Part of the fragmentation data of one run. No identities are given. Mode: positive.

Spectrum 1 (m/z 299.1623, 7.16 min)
vs, > 70 %: [299.165]
m, 10–30 %: [156.010 / 163.077 / 175.043 / 187.041 / 205.081 / 231.101 / 244.056 / 255.144 / 265.007 / 271.131]
w, ≤ 10 %: [97.062 / 134.018 / 229.048]

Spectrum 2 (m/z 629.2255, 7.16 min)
vs, > 70 %: [629.219]
s, 30–70 %: [229.081 / 403.182 / 541.211 / 569.220 / 570.202]
m, 10–30 %: [180.075 / 301.178 / 387.116 / 413.201 / 467.177 / 468.185 / 482.156 / 485.178]

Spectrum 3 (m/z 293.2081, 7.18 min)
vs, > 70 %: [251.067]
s, 30–70 %: [293.209]
m, 10–30 %: [252.069]
w, ≤ 10 %: [95.084 / 120.991 / 143.022 / 165.991 / 229.086 / 249.079 / 269.045 / 269.079 / 273.084 / 281.078 / 285.041]

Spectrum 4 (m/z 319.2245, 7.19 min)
vs, > 70 %: [281.081 / 319.227]
s, 30–70 %: [301.212]
m, 10–30 %: [152.057 / 163.072 / 164.081 / 229.045 / 259.094 / 274.093 / 296.077 / 299.078 / 315.109]
w, ≤ 10 %: [195.101 / 214.123]

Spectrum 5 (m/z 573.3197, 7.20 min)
vs, > 70 %: [345.241]
s, 30–70 %: [81.032 / 243.174 / 349.139]
m, 10–30 %: [125.056 / 126.061 / 163.145 / 183.097 / 244.175 / 259.101 / 319.225 / 346.242 / 389.112 / 549.093]

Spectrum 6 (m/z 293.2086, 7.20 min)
vs, > 70 %: [251.067]
m, 10–30 %: [252.066 / 269.079 / 290.083]
w, ≤ 10 %: [123.042 / 194.068 / 219.104 / 229.096 / 253.068 / 263.267 / 268.070 / 277.071 / 283.032 / 289.024]

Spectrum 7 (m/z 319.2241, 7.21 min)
vs, > 70 %: [281.078 / 319.220]
s, 30–70 %: [181.119 / 259.098]
m, 10–30 %: [135.078 / 142.999 / 179.028 / 211.070 / 256.076 / 260.102 / 269.136 / 283.091 / 299.094 / 301.237]

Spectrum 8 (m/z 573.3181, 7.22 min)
vs, > 70 %: [345.240]
s, 30–70 %: [349.145]
m, 10–30 %: [81.031 / 125.057 / 159.034 / 182.972 / 243.172 / 244.173 / 251.071 / 346.235 / 347.247 / 350.142 / 361.052 / 381.089]

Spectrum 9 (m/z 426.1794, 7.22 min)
vs, > 70 %: [231.064 / 351.123]
s, 30–70 %: [151.982 / 424.171 / 426.182]
m, 10–30 %: [135.081 / 177.019 / 189.016 / 245.057 / 274.071 / 287.134 / 297.247 / 352.126 / 407.179]

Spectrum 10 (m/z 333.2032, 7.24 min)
vs, > 70 %: [333.204]
m, 10–30 %: [153.126 / 217.027 / 240.251 / 306.109 / 309.073 / 311.072 / 315.190 / 331.212]
w, ≤ 10 %: [83.085 / 163.075 / 179.070 / 266.074 / 329.078]

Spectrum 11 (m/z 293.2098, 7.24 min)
vs, > 70 %: [251.071]
m, 10–30 %: [90.977 / 135.081 / 137.096 / 138.033 / 178.129 / 209.130 / 221.041 / 243.055 / 252.067 / 258.019 / 263.065 / 269.074 / 293.210]

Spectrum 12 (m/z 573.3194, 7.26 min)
vs, > 70 %: [345.239]
s, 30–70 %: [243.169]
m, 10–30 %: [125.060 / 346.245 / 349.138]
w, ≤ 10 %: [81.034 / 123.041 / 183.099 / 189.054 / 197.085 / 229.085 / 331.251 / 361.061 / 571.398]

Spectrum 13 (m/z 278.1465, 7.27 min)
vs, > 70 %: [278.146]
s, 30–70 %: [156.037]
m, 10–30 %: [131.002 / 149.013]
w, ≤ 10 %: [81.068 / 95.084 / 135.115 / 147.028 / 157.040 / 167.024 / 227.022 / 251.049 / 266.069 / 275.072]

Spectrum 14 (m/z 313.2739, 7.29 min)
vs, > 70 %: [313.277]
m, 10–30 %: [83.085 / 99.116 / 159.044 / 229.086 / 250.946 / 257.087]
w, ≤ 10 %: [96.084 / 152.005 / 163.050 / 163.150 / 169.103 / 215.030 / 277.077]

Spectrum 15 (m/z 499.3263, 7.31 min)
vs, > 70 %: [184.073 / 496.348 / 499.327]
s, 30–70 %: [259.096 / 384.108 / 497.313 / 497.335]
m, 10–30 %: [86.098 / 104.108 / 196.114 / 245.012 / 269.075 / 317.132 / 337.267]

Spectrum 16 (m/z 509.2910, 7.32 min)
vs, > 70 %: [281.153]
s, 30–70 %: [265.155 / 507.401]
m, 10–30 %: [195.053 / 251.132 / 282.154 / 283.297 / 299.168 / 313.362]
w, ≤ 10 %: [231.152 / 252.138 / 267.169 / 269.146 / 507.449]

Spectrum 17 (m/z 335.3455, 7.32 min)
vs, > 70 %: [335.348]
m, 10–30 %: [79.073 / 81.092 / 95.108 / 109.132 / 119.115 / 159.075 / 160.079 / 213.118]
w, ≤ 10 %: [123.149 / 177.214 / 267.112 / 270.134 / 311.149]

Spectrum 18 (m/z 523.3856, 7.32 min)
vs, > 70 %: [265.154 / 523.388]
s, 30–70 %: [184.123]
m, 10–30 %: [136.968 / 266.151 / 267.156 / 267.181 / 268.179 / 281.153 / 282.156 / 299.172]
w, ≤ 10 %: [229.145 / 269.166 / 293.290]

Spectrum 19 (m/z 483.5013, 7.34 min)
vs, > 70 %: [483.501]
s, 30–70 %: [149.076]
w, ≤ 10 %: [81.111 / 93.119 / 119.148 / 121.161 / 167.094 / 201.090 / 223.149 / 251.204 / 252.204 / 317.352 / 357.430 / 375.448]

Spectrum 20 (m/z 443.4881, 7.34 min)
vs, > 70 %: [183.138]
m, 10–30 %: [155.092]
w, ≤ 10 %: [97.119 / 99.035 / 149.079 / 159.117 / 169.181 / 177.224 / 192.136 / 267.235 / 308.734 / 343.405 / 423.401 / 441.420]

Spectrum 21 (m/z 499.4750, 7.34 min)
vs, > 70 %: [499.474]
m, 10–30 %: [165.055 / 183.071 / 201.091 / 219.110 / 257.149 / 259.232 / 317.346 / 318.349 / 471.431 / 496.596]
w, ≤ 10 %: [155.023 / 335.370 / 481.453]

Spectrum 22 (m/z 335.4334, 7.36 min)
vs, > 70 %: [81.111 / 93.119]
s, 30–70 %: [79.096]
m, 10–30 %: [80.096 / 105.124 / 107.139 / 119.149 / 121.164 / 122.165 / 133.170 / 147.193 / 151.192 / 159.201 / 173.222]

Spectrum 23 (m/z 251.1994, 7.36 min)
vs, > 70 %: [137.003 / 155.022 / 251.200]
s, 30–70 %: [81.113 / 118.984 / 165.050 / 183.069 / 193.054 / 201.085 / 219.108]
m, 10–30 %: [93.120 / 191.064 / 211.075 / 229.100]

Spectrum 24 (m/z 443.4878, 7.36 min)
vs, > 70 %: [183.138]
s, 30–70 %: [155.091]
m, 10–30 %: [99.036]
w, ≤ 10 %: [94.109 / 107.140 / 127.083 / 131.157 / 159.200 / 245.265 / 269.226 / 305.306 / 319.230 / 343.401 / 351.225]

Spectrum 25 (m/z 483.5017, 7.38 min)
vs, > 70 %: [483.502]
m, 10–30 %: [149.075]
w, ≤ 10 %: [79.096 / 81.110 / 93.119 / 121.162 / 133.169 / 167.096 / 201.158 / 223.151 / 251.199 / 335.367 / 357.429 / 375.445]

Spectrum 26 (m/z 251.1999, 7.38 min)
vs, > 70 %: [137.003]
s, 30–70 %: [81.112 / 118.983 / 155.023 / 183.068 / 201.088 / 219.111 / 229.097 / 251.199]
m, 10–30 %: [79.096 / 93.119 / 165.049 / 173.045 / 211.077]

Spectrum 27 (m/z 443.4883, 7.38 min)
vs, > 70 %: [183.138]
m, 10–30 %: [155.092 / 443.489]
w, ≤ 10 %: [99.034 / 117.143 / 140.182 / 184.148 / 201.159 / 233.241 / 262.191 / 333.340 / 336.305 / 369.781 / 429.526]

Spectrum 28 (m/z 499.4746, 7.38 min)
vs, > 70 %: [499.477]
s, 30–70 %: [165.050 / 317.345]
m, 10–30 %: [183.071 / 201.090 / 335.365 / 453.409 / 471.430]
w, ≤ 10 %: [219.110 / 239.126 / 251.202 / 257.142 / 259.236 / 472.432]

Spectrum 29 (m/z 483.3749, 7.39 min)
vs, > 70 %: [483.376]
m, 10–30 %: [149.037 / 335.345]
w, ≤ 10 %: [81.091 / 93.094 / 95.109 / 201.108 / 229.144 / 251.135 / 252.142 / 259.165 / 261.293 / 336.351 / 357.334]

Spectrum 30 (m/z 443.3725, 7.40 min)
vs, > 70 %: [183.090]
s, 30–70 %: [155.051]
m, 10–30 %: [99.011 / 165.099 / 261.288 / 419.294 / 427.421 / 441.225]
w, ≤ 10 %: [136.161 / 165.131 / 229.148 / 315.267 / 330.722 / 427.348]

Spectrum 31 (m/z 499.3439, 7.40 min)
vs, > 70 %: [499.345]
s, 30–70 %: [335.277]
m, 10–30 %: [136.967 / 165.006 / 183.020 / 219.052 / 229.145 / 257.076 / 259.164 / 317.261 / 471.312]
w, ≤ 10 %: [118.954 / 201.038 / 318.262]

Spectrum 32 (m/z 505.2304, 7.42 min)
vs, > 70 %: [505.231]
s, 30–70 %: [503.352]
m, 10–30 %: [170.978 / 229.087 / 251.068 / 259.094 / 265.081 / 281.079]
w, ≤ 10 %: [263.025 / 269.082 / 299.086 / 335.259 / 392.181 / 459.183]

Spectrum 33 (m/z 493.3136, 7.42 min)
vs, > 70 %: [493.315]
m, 10–30 %: [265.085]
w, ≤ 10 %: [127.034 / 216.141 / 229.086 / 251.068 / 255.065 / 259.098 / 266.086 / 267.100 / 269.068 / 378.103 / 381.180 / 386.112]

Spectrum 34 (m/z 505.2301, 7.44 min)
vs, > 70 %: [505.228]
s, 30–70 %: [251.069 / 281.076 / 503.357]
m, 10–30 %: [170.979 / 217.082 / 229.089 / 245.013 / 245.116 / 259.097 / 265.082 / 404.076]
w, ≤ 10 %: [266.092 / 392.182]

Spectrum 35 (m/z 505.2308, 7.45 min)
vs, > 70 %: [281.079 / 503.356 / 505.227]
s, 30–70 %: [251.069 / 265.083]
m, 10–30 %: [213.053 / 229.087 / 252.076 / 259.098 / 263.032 / 266.087 / 279.152 / 299.088 / 463.108]

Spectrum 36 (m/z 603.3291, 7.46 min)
vs, > 70 %: [345.241]
s, 30–70 %: [349.139]
m, 10–30 %: [125.056 / 243.173 / 346.248]
w, ≤ 10 %: [229.088 / 270.234 / 303.053 / 372.105 / 386.097 / 462.117 / 508.352 / 509.384 / 583.255]

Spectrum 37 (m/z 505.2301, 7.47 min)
vs, > 70 %: [265.085 / 281.079 / 503.356]
s, 30–70 %: [251.070 / 299.093 / 505.232]
m, 10–30 %: [243.175 / 245.073 / 259.096 / 267.109 / 269.080 / 282.074 / 285.042 / 456.237]

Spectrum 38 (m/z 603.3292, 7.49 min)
vs, > 70 %: [345.238 / 349.140]
s, 30–70 %: [81.032 / 125.057]
m, 10–30 %: [243.172 / 290.076 / 361.210 / 361.239 / 375.061 / 377.127 / 387.116 / 491.151 / 499.218 / 578.360]

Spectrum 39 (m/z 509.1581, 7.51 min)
vs, > 70 %: [281.080]
s, 30–70 %: [251.067 / 507.271]
m, 10–30 %: [137.135 / 229.086 / 265.083 / 269.082 / 282.083 / 299.089 / 312.292 / 313.276]
w, ≤ 10 %: [176.994 / 195.002 / 255.231]

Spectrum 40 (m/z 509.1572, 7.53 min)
vs, > 70 %: [281.084]
s, 30–70 %: [251.068 / 265.083 / 507.268]
m, 10–30 %: [266.089 / 269.087 / 282.085 / 299.101 / 449.318]
w, ≤ 10 %: [255.236 / 267.107 / 280.128 / 283.076 / 506.229]

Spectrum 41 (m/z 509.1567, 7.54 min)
vs, > 70 %: [281.078]
s, 30–70 %: [251.069 / 265.083]
m, 10–30 %: [252.071 / 266.085 / 267.111 / 269.031 / 282.082 / 299.091 / 506.227 / 507.276]
w, ≤ 10 %: [269.074 / 270.083 / 304.012]

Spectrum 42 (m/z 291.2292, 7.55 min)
vs, > 70 %: [251.068]
s, 30–70 %: [291.230]
m, 10–30 %: [269.076]
w, ≤ 10 %: [151.101 / 214.069 / 229.082 / 250.109 / 252.072 / 266.070 / 267.074 / 270.080 / 274.093 / 275.071 / 276.073]

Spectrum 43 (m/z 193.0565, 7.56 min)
vs, > 70 %: [152.030 / 161.035]
s, 30–70 %: [135.045 / 193.059]
m, 10–30 %: [120.082 / 137.097 / 143.032 / 160.018 / 169.065 / 170.041 / 178.024 / 179.046 / 190.035 / 191.048]

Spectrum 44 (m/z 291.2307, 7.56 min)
vs, > 70 %: [251.069]
m, 10–30 %: [252.066 / 267.076 / 269.082 / 275.072 / 276.090 / 282.084 / 291.229]
w, ≤ 10 %: [89.058 / 183.059 / 221.943 / 229.089 / 266.073 / 268.067]

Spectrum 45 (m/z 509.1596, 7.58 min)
vs, > 70 %: [251.068 / 281.079]
s, 30–70 %: [265.085]
m, 10–30 %: [252.068 / 269.083 / 282.082 / 299.089 / 300.094 / 401.113 / 506.245]
w, ≤ 10 %: [123.042 / 257.246 / 339.282 / 346.203]

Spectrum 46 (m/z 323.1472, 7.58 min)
vs, > 70 %: [323.145]
s, 30–70 %: [281.079]
m, 10–30 %: [241.048]
w, ≤ 10 %: [135.114 / 203.181 / 205.065 / 209.067 / 211.071 / 239.066 / 255.061 / 265.084 / 271.099 / 282.086 / 299.091]

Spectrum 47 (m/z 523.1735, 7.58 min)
vs, > 70 %: [265.086]
s, 30–70 %: [281.081]
m, 10–30 %: [203.185 / 265.024 / 266.083 / 267.069 / 267.095 / 315.103 / 388.133 / 521.278]
w, ≤ 10 %: [223.104 / 233.109 / 284.271 / 369.101]

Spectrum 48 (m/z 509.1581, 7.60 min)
vs, > 70 %: [281.078]
s, 30–70 %: [251.070 / 299.089]
m, 10–30 %: [229.083 / 265.084 / 269.076 / 282.088 / 339.287 / 506.237 / 507.285]
w, ≤ 10 %: [267.111 / 269.214 / 283.112 / 349.659]

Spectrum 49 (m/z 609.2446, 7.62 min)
vs, > 70 %: [281.078 / 351.160]
s, 30–70 %: [215.028 / 349.143]
m, 10–30 %: [135.122 / 266.068 / 280.133 / 282.089 / 299.085 / 331.047 / 346.244 / 350.142 / 352.157 / 353.157]

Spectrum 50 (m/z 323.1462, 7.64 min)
vs, > 70 %: [323.149]
m, 10–30 %: [241.053 / 281.079 / 282.081]
w, ≤ 10 %: [175.039 / 183.082 / 185.063 / 203.074 / 239.071 / 271.095 / 272.073 / 295.149 / 299.089 / 321.232]

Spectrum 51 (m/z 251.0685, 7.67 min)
vs, > 70 %: [251.068]
m, 10–30 %: [120.044 / 136.929 / 154.130 / 163.110 / 186.089 / 230.082 / 232.118]
w, ≤ 10 %: [125.021 / 182.976 / 198.963 / 200.980 / 203.938 / 247.122]

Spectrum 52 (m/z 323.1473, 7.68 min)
vs, > 70 %: [323.145]
s, 30–70 %: [281.081]
m, 10–30 %: [282.082 / 297.117]
w, ≤ 10 %: [155.038 / 166.072 / 188.051 / 241.046 / 248.039 / 266.074 / 281.232 / 290.083 / 299.098 / 321.166]

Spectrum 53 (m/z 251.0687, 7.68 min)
vs, > 70 %: [251.069]
m, 10–30 %: [203.065]
w, ≤ 10 %: [80.945 / 85.026 / 123.042 / 135.043 / 154.942 / 175.037 / 182.971 / 183.181 / 192.077 / 206.205 / 218.991 / 246.992]

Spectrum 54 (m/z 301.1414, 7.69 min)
vs, > 70 %: [301.143]
s, 30–70 %: [175.037 / 290.079]
m, 10–30 %: [107.083 / 135.081 / 141.084 / 181.121 / 195.102 / 231.101 / 243.104 / 289.162]
w, ≤ 10 %: [109.102 / 163.152 / 231.072]

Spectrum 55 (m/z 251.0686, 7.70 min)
vs, > 70 %: [251.068]
w, ≤ 10 %: [165.051 / 182.978 / 193.095 / 195.070 / 213.056 / 227.927 / 230.087 / 231.096 / 233.112 / 240.106 / 241.758 / 243.097 / 245.112]

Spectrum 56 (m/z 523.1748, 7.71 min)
vs, > 70 %: [265.087]
s, 30–70 %: [281.075]
m, 10–30 %: [153.124 / 165.130 / 176.043 / 266.087 / 267.101 / 280.137 / 299.086 / 307.007 / 373.098]
w, ≤ 10 %: [105.067 / 175.100 / 207.091]

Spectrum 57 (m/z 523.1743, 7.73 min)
vs, > 70 %: [265.085 / 281.082]
m, 10–30 %: [177.055 / 229.086 / 259.100 / 266.087 / 267.097 / 280.926 / 285.115 / 293.210 / 299.092 / 307.088 / 317.122 / 399.296]

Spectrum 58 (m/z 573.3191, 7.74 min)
vs, > 70 %: [345.240]
s, 30–70 %: [243.173 / 346.245 / 349.140]
m, 10–30 %: [81.030 / 143.069 / 163.145 / 175.015 / 229.090 / 243.150 / 244.176 / 318.953 / 379.062 / 384.007]

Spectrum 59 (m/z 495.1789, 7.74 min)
vs, > 70 %: [265.083]
s, 30–70 %: [267.104]
m, 10–30 %: [239.240 / 251.068 / 266.090]
w, ≤ 10 %: [181.086 / 242.093 / 252.069 / 259.098 / 265.053 / 313.281 / 331.280 / 385.120 / 493.312]

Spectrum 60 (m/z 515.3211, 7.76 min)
vs, > 70 %: [515.318]
m, 10–30 %: [259.093]
w, ≤ 10 %: [80.949 / 81.072 / 150.054 / 150.094 / 274.092 / 290.059 / 340.285 / 362.295 / 395.187 / 481.383 / 495.384 / 513.349]

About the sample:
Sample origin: Citrus sinensis
Mass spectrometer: maXis 4G
Preparation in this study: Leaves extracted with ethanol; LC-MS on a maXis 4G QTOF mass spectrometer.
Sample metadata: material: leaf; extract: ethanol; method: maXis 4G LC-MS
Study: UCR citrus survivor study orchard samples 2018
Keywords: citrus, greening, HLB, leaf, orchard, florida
